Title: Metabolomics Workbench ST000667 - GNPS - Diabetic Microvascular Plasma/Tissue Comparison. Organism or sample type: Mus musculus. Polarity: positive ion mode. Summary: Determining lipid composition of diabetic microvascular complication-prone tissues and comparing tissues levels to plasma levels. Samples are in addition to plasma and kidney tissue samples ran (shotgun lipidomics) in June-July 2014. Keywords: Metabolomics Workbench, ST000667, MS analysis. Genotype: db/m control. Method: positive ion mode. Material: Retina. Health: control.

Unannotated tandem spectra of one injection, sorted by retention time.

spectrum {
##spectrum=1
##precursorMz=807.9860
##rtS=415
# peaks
652.5356 100, 749.5877 81, 184.0726 27, 651.5366 10,
185.0778 5, 748.5812 4, 787.6076 3, 748.6092 3,
748.5416 3, 804.9552 2, 653.5370 1, 341.3038 1
}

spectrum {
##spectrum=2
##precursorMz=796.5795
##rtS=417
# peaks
796.5717 100, 655.5453 37, 653.5376 10, 607.5673 10,
627.5350 10, 654.5427 8, 737.5035 6, 613.5244 2,
652.5287 2, 184.0732 2, 794.0315 1, 591.5353 1,
613.4979 1, 185.0756 1, 652.5551 1, 356.2757 1,
794.0016 1, 341.3050 1
}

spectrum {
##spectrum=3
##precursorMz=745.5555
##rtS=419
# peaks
184.0735 100, 604.5357 62, 185.0761 19, 603.5316 6,
743.1909 3, 505.3465 3, 125.0002 2, 504.3445 2
}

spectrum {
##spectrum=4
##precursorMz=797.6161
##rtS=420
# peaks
608.5668 100, 656.5567 52, 607.5616 13, 654.5494 12,
627.5326 12, 655.5504 11, 184.0721 8, 780.5735 6,
341.3055 4, 738.5070 4, 614.5242 3, 628.5361 2,
739.5463 2, 361.2678 1
}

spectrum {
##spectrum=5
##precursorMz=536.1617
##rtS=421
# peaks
281.0532 100, 536.1654 92, 519.1346 54, 503.1021 47,
299.0632 39, 415.0375 25, 359.0289 18, 326.9650 17,
149.0474 16, 147.0676 15, 265.0164 10, 225.0475 8,
341.0202 5, 223.0595 4, 221.0925 4, 73.0487 4,
344.9696 3, 221.0782 3
}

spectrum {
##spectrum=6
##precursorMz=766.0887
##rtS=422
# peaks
580.5406 100, 627.5303 42, 387.2954 37, 388.3019 35,
184.0714 31, 624.5049 29, 604.5446 21, 571.5131 20,
746.5623 17, 605.5367 15, 604.5135 15, 279.2667 14,
745.5352 11, 628.5456 10, 342.3089 8, 603.5178 8,
624.5378 5, 388.2765 4
}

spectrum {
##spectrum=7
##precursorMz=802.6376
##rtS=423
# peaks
744.5859 100, 184.0737 14, 413.3050 11, 390.2745 5,
603.5298 3, 661.5389 2, 661.5657 1
}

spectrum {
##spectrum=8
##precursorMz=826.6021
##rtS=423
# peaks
826.6024 100, 627.5314 68, 768.5480 53, 341.3076 3,
641.5819 2, 766.5679 2, 184.0712 1, 766.5254 1,
59.0634 1, 766.6027 1
}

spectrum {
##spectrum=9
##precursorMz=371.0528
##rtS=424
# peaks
195.0381 100, 116.9697 64, 311.0031 16, 134.9808 7,
178.0317 4
}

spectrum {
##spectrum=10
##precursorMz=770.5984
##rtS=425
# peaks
629.5401 100, 184.0730 20, 628.5352 11, 576.5537 8,
627.5314 7, 342.3059 4, 341.3047 3, 343.3088 2,
762.5944 2, 575.5590 1
}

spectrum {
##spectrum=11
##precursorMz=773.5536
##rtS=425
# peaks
762.5961 100, 184.0729 23, 725.4965 14, 763.5963 8,
764.6009 7, 601.5128 6, 579.5372 5, 773.5620 5,
185.0732 3, 629.5353 3, 146.9820 2, 765.5986 2,
632.5535 2, 631.5301 2, 478.3250 2, 760.6485 2,
632.5412 1, 764.6312 1
}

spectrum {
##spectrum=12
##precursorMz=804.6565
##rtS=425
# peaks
746.5967 100, 184.0719 17, 663.5579 13, 414.3162 4,
635.5406 3, 415.3153 3, 307.2996 2, 787.5714 2,
751.7908 2, 390.2781 1, 185.0750 1, 762.5888 1,
619.5744 1
}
